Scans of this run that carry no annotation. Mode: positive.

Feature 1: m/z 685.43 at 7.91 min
120.97:38; 181.09:32; 241.91:33; 336.94:32; 366.82:37; 471.32:43; 495.47:35; 600.24:37; 602.47:51; 650.95:34; 660.09:43; 683.47:56; 685.43:100; 685.54:46

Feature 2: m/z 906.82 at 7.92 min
50.04:21; 54.80:27; 74.81:26; 86.27:24; 135.01:28; 156.12:22; 204.96:27; 206.77:23; 207.86:23; 226.95:100; 362.92:53; 450.86:25; 475.04:26; 702.45:24

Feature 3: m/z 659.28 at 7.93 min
233.17:2; 235.05:2; 257.17:2; 270.98:2; 323.14:2; 391.16:7; 392.16:3; 439.20:2; 461.35:2; 495.27:4; 501.19:2; 614.99:2; 659.29:100; 659.44:2

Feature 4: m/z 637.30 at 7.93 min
147.12:21; 158.96:10; 163.01:12; 260.99:13; 337.02:85; 338.02:24; 393.08:59; 394.08:9; 469.12:12; 525.17:50; 526.18:17; 581.24:100; 582.25:38; 637.31:10

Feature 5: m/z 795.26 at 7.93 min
121.07:8; 169.05:7; 227.95:7; 230.93:7; 276.15:7; 387.43:7; 406.89:7; 453.91:7; 502.95:7; 659.18:9; 659.29:100; 660.29:50; 661.29:16; 746.58:7

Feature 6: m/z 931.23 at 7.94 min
122.01:17; 129.23:17; 158.96:25; 207.14:16; 225.12:18; 226.95:61; 295.15:16; 414.86:16; 659.29:100; 660.28:37; 661.27:17; 727.27:20; 727.32:16; 876.22:16

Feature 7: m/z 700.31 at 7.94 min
158.96:5; 582.24:3; 659.28:100; 660.29:38; 661.29:12; 677.29:4

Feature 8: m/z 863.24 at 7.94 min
158.96:55; 220.14:19; 226.95:38; 232.90:19; 294.92:17; 299.19:19; 331.21:16; 370.88:17; 391.27:19; 409.07:19; 659.29:100; 660.29:42; 660.37:17; 827.06:18

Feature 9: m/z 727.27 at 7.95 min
189.03:12; 252.87:10; 371.16:17; 380.81:11; 447.26:11; 474.75:13; 537.35:12; 560.73:11; 659.29:100; 660.29:24; 661.28:18; 685.43:15; 686.44:13; 723.58:10

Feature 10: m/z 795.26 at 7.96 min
157.10:28; 177.08:39; 184.89:29; 317.91:27; 395.76:27; 456.85:28; 632.91:34; 659.28:100; 659.39:31; 660.29:32; 660.37:30; 661.31:27; 793.54:28; 795.54:38

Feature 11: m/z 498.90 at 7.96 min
58.31:46; 80.27:35; 90.98:40; 158.96:70; 182.90:40; 226.95:100; 287.28:46; 401.30:45; 406.83:44; 478.80:41; 495.56:43; 497.29:41; 497.34:67; 499.29:36

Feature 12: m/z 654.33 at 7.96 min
169.06:65; 216.92:67; 234.33:65; 242.83:83; 317.17:79; 333.15:74; 337.03:100; 393.08:99; 469.09:71; 518.87:69; 581.24:90; 620.41:76; 654.44:65; 654.54:79

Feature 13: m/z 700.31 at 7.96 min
106.95:13; 158.96:25; 208.02:10; 217.63:12; 226.95:83; 361.16:17; 649.52:11; 659.29:100; 659.39:16; 660.28:41; 660.40:11; 661.08:10; 661.30:15; 678.49:10

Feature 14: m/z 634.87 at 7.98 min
132.99:22; 158.96:30; 204.17:20; 226.95:100; 298.92:19; 328.30:21; 333.16:19; 337.03:27; 393.07:30; 409.15:19; 511.23:21; 531.39:22; 570.85:23; 581.26:25

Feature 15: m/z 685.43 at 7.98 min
101.08:34; 120.96:26; 226.95:28; 235.10:26; 298.29:26; 325.27:31; 333.90:27; 354.29:29; 584.04:28; 678.81:29; 682.16:26; 683.12:36; 683.58:42; 685.44:100

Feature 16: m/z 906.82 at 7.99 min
176.93:22; 226.95:100; 226.98:36; 227.96:20; 242.93:18; 267.17:20; 325.98:27; 349.14:22; 362.92:43; 498.89:24; 533.30:21; 624.73:21; 742.13:20; 861.62:18

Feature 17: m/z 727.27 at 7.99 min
157.09:23; 203.11:35; 240.96:23; 244.67:24; 254.90:27; 313.87:23; 403.30:28; 419.36:24; 485.35:24; 522.66:32; 685.45:100; 686.44:26; 724.51:28; 725.47:26

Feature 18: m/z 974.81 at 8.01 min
60.94:18; 158.96:18; 205.15:18; 218.79:17; 226.95:100; 227.95:32; 294.95:17; 362.92:54; 430.91:45; 530.77:19; 557.83:19; 665.88:19; 696.76:17; 700.31:19

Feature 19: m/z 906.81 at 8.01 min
45.15:14; 158.96:15; 158.99:17; 226.95:100; 263.12:15; 294.94:14; 362.92:62; 365.76:17; 391.26:14; 398.90:19; 634.87:16; 637.28:14; 776.83:15; 904.55:18

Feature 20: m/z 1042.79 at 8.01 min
110.41:37; 226.95:46; 255.87:35; 362.93:43; 428.75:31; 430.91:100; 481.57:35; 498.90:30; 566.89:29; 567.89:40; 634.88:30; 679.89:30; 825.93:29; 843.75:34

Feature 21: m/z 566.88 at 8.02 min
82.09:18; 90.98:17; 150.76:23; 158.96:60; 209.12:20; 213.02:24; 226.95:100; 235.17:20; 239.11:19; 284.59:18; 295.11:17; 301.20:18; 344.85:20; 533.38:20

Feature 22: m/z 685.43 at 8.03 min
177.32:19; 286.12:31; 311.29:24; 353.25:28; 357.15:18; 434.91:21; 601.55:26; 643.31:27; 681.81:23; 682.45:22; 683.11:20; 683.62:23; 685.43:100; 685.63:20

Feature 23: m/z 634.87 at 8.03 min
90.98:22; 108.09:35; 121.67:22; 132.98:29; 153.76:24; 158.96:100; 226.95:70; 230.95:23; 303.23:26; 362.95:23; 518.58:23; 588.38:23; 609.37:25; 634.52:31

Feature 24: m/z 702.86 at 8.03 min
103.78:9; 121.33:11; 158.97:23; 226.95:100; 227.97:12; 305.17:11; 362.95:12; 371.15:15; 430.90:9; 521.26:11; 658.11:10; 678.12:13; 679.11:11; 700.62:13

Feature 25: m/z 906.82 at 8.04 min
136.01:30; 158.96:29; 226.95:88; 251.14:27; 362.92:47; 430.91:100; 432.93:28; 441.20:29; 468.79:28; 492.86:24; 555.51:29; 592.84:27; 682.81:25; 813.64:24

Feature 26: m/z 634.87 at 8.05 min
82.67:18; 93.08:18; 144.43:19; 158.97:100; 219.23:19; 226.95:67; 349.25:19; 464.97:18; 550.36:18; 609.44:23; 618.15:19; 619.17:19; 631.08:19; 634.91:22

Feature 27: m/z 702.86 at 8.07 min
83.16:26; 137.07:24; 139.07:23; 154.61:22; 158.96:91; 209.07:20; 221.15:23; 226.95:100; 230.94:21; 445.10:26; 627.41:26; 659.31:31; 671.48:22; 699.78:30

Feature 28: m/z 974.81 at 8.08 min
158.96:83; 164.79:30; 221.71:34; 226.95:92; 228.95:28; 362.93:100; 375.94:30; 430.91:75; 498.90:29; 524.86:28; 529.46:28; 728.72:32; 790.86:28; 954.28:28

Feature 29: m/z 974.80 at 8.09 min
158.96:42; 226.95:100; 309.16:25; 362.93:56; 386.31:28; 419.30:26; 430.90:42; 430.93:42; 634.88:28; 680.86:28; 752.68:23; 770.85:23; 809.72:23; 853.66:24

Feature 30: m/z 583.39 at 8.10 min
48.31:46; 158.96:75; 226.95:43; 240.90:40; 245.07:44; 245.14:41; 308.90:39; 361.27:44; 398.88:39; 417.27:50; 451.28:36; 579.35:41; 581.34:41; 583.39:100

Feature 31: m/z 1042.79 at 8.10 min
226.95:100; 243.11:33; 294.94:38; 296.94:26; 362.92:68; 362.95:32; 430.91:54; 498.90:40; 565.85:32; 566.89:27; 637.53:25; 706.86:27; 725.68:25; 1032.20:26

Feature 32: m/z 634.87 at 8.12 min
64.15:15; 158.96:26; 226.95:100; 247.13:12; 277.17:14; 294.96:15; 295.86:15; 420.96:13; 559.36:13; 611.73:15; 631.49:16; 632.46:12; 634.75:15; 635.16:12

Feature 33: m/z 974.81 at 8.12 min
112.12:15; 133.10:14; 135.61:19; 158.96:19; 226.95:100; 227.95:14; 284.18:15; 294.94:23; 362.93:17; 399.31:17; 430.91:30; 795.21:15; 863.27:14; 951.15:16

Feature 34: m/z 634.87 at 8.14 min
109.10:21; 136.15:24; 158.96:48; 159.96:18; 180.36:17; 226.82:19; 226.95:100; 228.95:19; 231.12:23; 349.51:17; 371.17:18; 403.23:17; 573.66:23; 598.40:19

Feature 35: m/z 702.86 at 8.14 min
90.98:18; 130.88:15; 158.96:77; 159.00:16; 224.90:15; 226.95:100; 227.95:16; 228.95:22; 314.72:16; 362.92:15; 438.85:16; 651.50:15; 666.94:15; 700.45:22

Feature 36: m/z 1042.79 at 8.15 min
90.49:40; 135.00:30; 158.96:52; 226.95:100; 362.93:42; 430.91:33; 432.93:38; 498.89:31; 538.79:30; 566.37:35; 594.25:31; 670.83:33; 684.87:36; 760.78:31

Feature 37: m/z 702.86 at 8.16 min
90.98:13; 158.96:79; 160.00:9; 215.05:9; 218.93:12; 226.95:100; 251.26:11; 362.91:9; 383.89:9; 415.11:10; 426.15:9; 533.34:10; 602.40:11; 682.78:10

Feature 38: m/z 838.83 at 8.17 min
50.32:17; 147.06:10; 158.97:31; 192.96:11; 202.99:13; 226.95:100; 227.98:10; 304.16:12; 362.93:48; 430.92:12; 498.76:12; 621.40:11; 721.37:10; 746.93:12

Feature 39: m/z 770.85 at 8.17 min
128.33:15; 158.96:47; 195.07:15; 226.95:100; 277.17:14; 298.92:17; 335.16:19; 362.92:39; 430.95:14; 501.45:14; 534.42:14; 569.52:17; 706.16:15; 741.97:14

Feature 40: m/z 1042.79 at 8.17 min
124.33:35; 130.07:27; 219.99:31; 226.95:100; 228.97:37; 243.95:27; 252.86:30; 270.98:27; 382.72:27; 429.34:33; 430.92:58; 498.90:33; 626.71:28; 686.44:30

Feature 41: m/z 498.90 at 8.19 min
64.58:31; 90.98:27; 91.02:35; 100.94:26; 104.91:32; 156.14:40; 158.96:100; 162.95:62; 226.95:53; 252.89:35; 289.25:33; 358.79:27; 496.87:42; 498.82:35

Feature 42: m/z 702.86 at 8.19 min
158.96:38; 226.95:100; 228.95:16; 263.14:10; 266.31:11; 271.14:10; 277.14:10; 294.93:14; 610.06:10; 642.44:11; 642.51:10; 665.92:10; 670.46:11; 699.50:11

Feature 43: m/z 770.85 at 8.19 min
81.60:18; 148.12:19; 150.51:24; 158.96:61; 220.94:19; 226.95:100; 226.99:21; 294.93:17; 330.96:18; 362.92:28; 366.84:17; 402.84:19; 427.32:37; 614.57:17

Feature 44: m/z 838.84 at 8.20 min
55.57:20; 82.38:23; 184.07:21; 226.95:100; 231.05:21; 270.98:21; 294.93:24; 349.27:21; 362.93:77; 363.93:26; 399.23:20; 430.91:39; 430.91:33; 534.22:20

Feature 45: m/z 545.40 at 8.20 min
60.58:34; 135.00:48; 137.14:29; 154.10:31; 183.16:30; 230.93:43; 320.88:32; 343.15:28; 362.85:28; 474.38:30; 489.97:33; 510.33:33; 545.37:40; 545.42:100

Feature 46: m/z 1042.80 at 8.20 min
226.95:100; 227.95:21; 267.80:21; 362.92:44; 362.97:23; 373.16:23; 430.89:50; 430.92:21; 470.26:20; 684.32:22; 684.79:22; 693.75:26; 727.74:20; 869.44:23

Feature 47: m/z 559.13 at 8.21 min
133.68:17; 193.11:16; 207.14:22; 217.08:19; 240.92:17; 241.92:16; 263.11:16; 468.12:16; 475.26:19; 487.32:21; 538.68:23; 557.41:18; 557.47:36; 559.13:100

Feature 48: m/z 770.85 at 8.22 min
73.30:12; 158.96:47; 161.13:13; 226.95:100; 227.96:15; 342.27:12; 399.21:21; 427.32:16; 574.38:14; 574.48:12; 631.53:16; 642.72:13; 667.54:13; 730.15:14

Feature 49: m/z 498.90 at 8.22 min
90.98:18; 158.96:100; 184.89:16; 197.07:14; 226.95:47; 248.92:13; 298.92:14; 305.00:19; 323.86:13; 390.86:16; 457.33:14; 464.27:14; 496.83:20; 497.37:21

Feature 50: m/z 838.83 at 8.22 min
139.81:10; 158.97:31; 194.86:10; 209.27:12; 216.92:11; 226.95:100; 227.95:14; 313.15:10; 361.32:12; 362.92:28; 430.91:26; 474.83:10; 518.29:9; 751.98:10

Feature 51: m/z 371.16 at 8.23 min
128.95:33; 197.51:62; 210.51:54; 243.01:31; 266.41:40; 267.00:32; 269.97:25; 288.17:31; 325.33:36; 339.18:53; 360.22:36; 368.42:100; 369.30:41; 369.43:81

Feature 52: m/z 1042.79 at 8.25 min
66.79:24; 226.95:100; 309.73:28; 362.93:33; 375.22:22; 385.19:21; 430.91:73; 446.88:21; 449.31:28; 477.26:19; 498.91:35; 544.40:19; 742.82:21; 793.75:22

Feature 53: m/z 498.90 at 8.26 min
58.74:21; 90.98:18; 144.97:19; 150.06:19; 158.96:100; 159.00:19; 159.97:20; 207.09:18; 226.95:33; 228.95:18; 231.04:19; 249.12:20; 496.33:23; 496.83:19

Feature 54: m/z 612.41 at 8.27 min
168.08:36; 223.06:31; 308.92:35; 315.06:30; 326.89:31; 459.41:29; 553.46:34; 582.90:41; 597.43:52; 609.34:58; 609.40:32; 609.77:32; 610.07:38; 612.41:100

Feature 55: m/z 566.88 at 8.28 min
108.59:20; 119.09:19; 147.34:22; 158.96:100; 226.95:99; 247.20:18; 292.18:18; 332.33:22; 388.88:25; 415.78:25; 532.37:20; 533.83:23; 563.38:24; 564.37:18

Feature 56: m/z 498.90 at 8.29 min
89.85:29; 149.97:24; 158.96:100; 159.01:23; 191.07:28; 203.02:28; 211.02:25; 226.95:73; 230.93:25; 275.17:29; 287.14:24; 441.32:25; 496.33:36; 499.25:36

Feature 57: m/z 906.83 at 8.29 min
158.96:25; 181.54:13; 226.95:100; 227.96:18; 277.96:13; 315.91:14; 327.81:15; 362.92:22; 389.26:13; 396.29:14; 430.91:22; 430.95:20; 488.86:13; 905.14:14

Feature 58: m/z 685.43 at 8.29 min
175.03:24; 298.94:24; 336.24:24; 352.86:23; 379.29:23; 400.18:26; 431.38:25; 545.37:26; 546.27:27; 663.48:28; 682.53:27; 683.65:23; 685.44:100; 685.55:31

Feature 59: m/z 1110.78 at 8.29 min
139.40:26; 158.97:39; 226.95:100; 227.00:27; 294.00:27; 294.94:29; 362.93:49; 430.98:26; 536.15:26; 566.90:28; 634.89:24; 745.05:25; 768.54:25; 835.71:26

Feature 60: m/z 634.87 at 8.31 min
77.55:11; 102.39:12; 138.69:13; 158.96:72; 210.46:15; 226.95:100; 233.15:11; 366.90:12; 385.20:11; 430.93:12; 461.27:12; 462.32:12; 634.83:11; 634.91:14

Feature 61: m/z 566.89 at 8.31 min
45.92:14; 67.03:15; 73.86:15; 108.27:14; 158.96:88; 213.00:13; 226.95:100; 252.88:14; 275.17:13; 278.17:13; 300.89:13; 401.30:16; 475.74:17; 563.38:14

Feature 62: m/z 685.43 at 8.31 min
76.06:19; 125.94:26; 135.00:21; 261.18:19; 298.95:19; 329.18:22; 388.83:21; 405.95:19; 412.83:19; 414.85:19; 674.82:23; 682.79:27; 683.62:34; 685.43:100

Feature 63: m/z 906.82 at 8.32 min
158.96:17; 158.99:10; 226.95:100; 227.95:13; 265.11:10; 283.25:12; 294.93:14; 362.92:15; 366.07:10; 430.92:15; 433.91:11; 580.17:11; 881.26:12; 898.80:11

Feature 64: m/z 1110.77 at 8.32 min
90.98:20; 136.10:24; 226.95:100; 341.20:24; 378.37:19; 430.91:28; 437.18:23; 457.31:21; 563.21:19; 566.90:19; 738.95:23; 771.76:19; 793.65:22; 887.65:20

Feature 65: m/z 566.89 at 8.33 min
66.76:20; 137.10:20; 147.00:19; 147.12:23; 158.96:95; 193.09:18; 193.94:19; 226.95:100; 347.19:19; 441.72:18; 487.32:19; 545.38:28; 565.00:23; 565.34:30

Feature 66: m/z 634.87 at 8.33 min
148.83:19; 158.96:100; 193.10:23; 226.95:82; 253.10:23; 279.12:21; 369.19:19; 371.15:20; 532.32:22; 545.45:28; 575.86:20; 610.06:24; 634.75:26; 634.85:22

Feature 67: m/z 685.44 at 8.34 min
109.95:25; 155.11:13; 158.96:14; 231.15:14; 331.90:16; 347.07:16; 479.91:14; 501.34:14; 582.33:15; 648.37:15; 683.48:19; 685.44:100; 685.49:15; 685.57:30

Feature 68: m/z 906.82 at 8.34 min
46.72:18; 127.41:23; 158.96:50; 170.40:21; 226.95:100; 226.99:19; 301.21:28; 302.21:28; 329.20:20; 362.93:30; 384.01:18; 430.92:22; 443.20:21; 760.56:19

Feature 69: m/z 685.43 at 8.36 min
114.20:7; 207.10:7; 318.24:6; 475.27:6; 534.25:7; 602.48:7; 682.79:7; 683.49:7; 683.53:8; 683.57:8; 683.67:8; 683.90:6; 685.43:100; 685.56:8

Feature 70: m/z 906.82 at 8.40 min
120.98:13; 155.06:13; 158.96:29; 160.97:17; 226.95:100; 294.94:30; 321.08:14; 327.11:13; 362.93:30; 430.91:19; 503.88:14; 700.77:13; 818.58:14; 840.94:13

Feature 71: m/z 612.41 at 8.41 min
135.00:50; 193.00:46; 201.96:60; 208.95:58; 226.95:78; 263.11:58; 283.26:59; 390.26:50; 570.78:48; 579.35:56; 586.73:68; 610.11:53; 610.34:49; 612.42:100

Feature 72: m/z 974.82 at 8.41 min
86.54:20; 158.96:22; 216.92:19; 226.95:100; 228.98:19; 294.94:45; 301.20:22; 362.92:84; 370.20:22; 430.91:57; 498.90:28; 566.91:21; 630.30:21; 772.96:20

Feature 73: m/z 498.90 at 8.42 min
48.17:34; 112.97:33; 120.37:28; 123.04:29; 140.21:25; 143.92:28; 158.97:100; 184.88:26; 230.93:41; 237.09:31; 306.23:30; 434.28:28; 441.39:25; 494.19:29

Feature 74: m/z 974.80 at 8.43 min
158.97:41; 226.95:100; 230.93:23; 231.11:23; 273.07:22; 294.94:31; 301.20:22; 362.92:28; 383.36:23; 430.91:42; 430.95:22; 434.90:31; 498.92:28; 675.73:23

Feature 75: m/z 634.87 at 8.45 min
58.86:11; 70.61:10; 87.91:9; 90.98:11; 137.08:12; 158.96:100; 183.10:9; 226.95:47; 267.10:9; 311.29:10; 458.84:10; 596.67:14; 622.68:12; 632.37:12

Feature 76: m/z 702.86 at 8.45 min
77.53:16; 158.55:16; 158.96:62; 176.97:15; 196.06:15; 225.11:16; 226.95:100; 230.93:19; 362.92:24; 524.83:16; 647.46:15; 699.63:16; 699.98:24; 702.57:16

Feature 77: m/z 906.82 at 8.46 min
74.19:17; 91.71:14; 137.66:14; 142.94:13; 158.96:31; 205.70:14; 226.95:100; 228.95:14; 362.93:45; 430.91:37; 465.19:14; 642.15:16; 713.59:16; 906.83:16

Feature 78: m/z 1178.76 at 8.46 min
159.05:25; 226.95:100; 228.95:23; 270.97:23; 294.94:29; 296.99:24; 362.91:77; 362.92:29; 430.91:30; 525.46:22; 629.81:24; 702.86:56; 803.79:29; 931.23:23

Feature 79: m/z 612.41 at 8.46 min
167.11:33; 184.88:24; 200.95:58; 226.95:49; 262.32:33; 270.98:27; 299.15:24; 373.25:26; 443.36:24; 466.31:36; 557.48:26; 558.42:25; 609.41:26; 612.42:100

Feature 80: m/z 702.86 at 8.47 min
49.65:14; 124.29:15; 158.96:46; 159.97:16; 226.95:100; 285.97:16; 294.94:19; 374.70:16; 498.42:14; 506.42:16; 629.37:15; 632.67:15; 685.46:15; 702.81:16

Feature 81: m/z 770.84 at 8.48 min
68.09:8; 158.96:35; 159.96:16; 192.15:8; 224.93:8; 226.95:100; 230.96:8; 362.93:13; 412.00:9; 433.26:8; 480.92:9; 751.47:9; 768.66:10; 771.00:8

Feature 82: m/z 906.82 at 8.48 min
59.70:10; 90.98:9; 135.05:8; 205.10:8; 226.95:100; 227.96:8; 294.94:17; 362.93:37; 430.91:22; 437.19:9; 473.28:8; 542.50:8; 558.86:9; 904.28:10

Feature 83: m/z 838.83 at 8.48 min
70.08:11; 133.98:10; 158.97:31; 225.94:9; 226.95:100; 247.13:12; 294.94:29; 317.95:9; 362.93:24; 423.34:10; 430.91:22; 498.91:14; 563.35:9; 802.02:14

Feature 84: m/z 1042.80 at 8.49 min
103.57:17; 124.05:18; 226.95:100; 227.95:31; 242.92:16; 256.96:16; 293.18:19; 301.21:16; 362.93:20; 430.92:46; 538.18:18; 567.89:20; 626.49:16; 800.48:16

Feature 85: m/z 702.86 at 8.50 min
78.37:16; 158.97:83; 160.87:16; 199.14:16; 226.95:100; 227.95:24; 227.97:17; 228.96:25; 230.92:16; 251.12:14; 294.94:15; 434.89:16; 463.30:14; 699.61:14

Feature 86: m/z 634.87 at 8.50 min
95.08:15; 122.06:18; 158.96:85; 160.98:20; 226.95:100; 247.92:16; 249.03:17; 362.92:17; 402.34:16; 529.32:18; 571.45:17; 605.07:19; 621.87:18; 631.70:22

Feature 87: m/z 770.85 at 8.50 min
132.98:12; 146.64:12; 158.83:12; 158.96:31; 226.95:100; 247.09:13; 252.92:12; 289.14:12; 362.93:17; 515.34:13; 524.36:14; 573.16:11; 710.62:11; 750.52:12

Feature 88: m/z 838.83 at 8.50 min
77.20:8; 148.06:8; 158.97:27; 205.42:7; 226.95:100; 294.95:9; 362.93:24; 371.17:12; 407.88:8; 430.91:10; 434.94:7; 437.19:8; 637.56:10; 837.03:11

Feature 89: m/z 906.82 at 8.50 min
90.97:14; 102.06:16; 131.05:13; 158.96:25; 170.26:15; 226.95:100; 296.16:15; 362.92:32; 430.40:14; 430.92:44; 669.53:14; 685.46:14; 824.49:15; 888.75:13

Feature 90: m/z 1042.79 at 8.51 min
158.96:53; 180.16:32; 226.95:100; 319.15:31; 328.55:36; 333.32:31; 343.43:37; 362.93:42; 428.34:37; 430.91:61; 431.93:32; 567.90:31; 768.66:32; 774.22:48

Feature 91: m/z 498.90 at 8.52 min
107.09:35; 109.03:26; 158.96:100; 159.97:46; 184.89:54; 185.89:28; 193.08:25; 226.74:33; 226.96:40; 226.99:25; 295.01:29; 330.17:26; 433.27:31; 496.32:33

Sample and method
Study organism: Actinomyces
Mass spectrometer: maXis
Project: ICBG Stuffs Upload
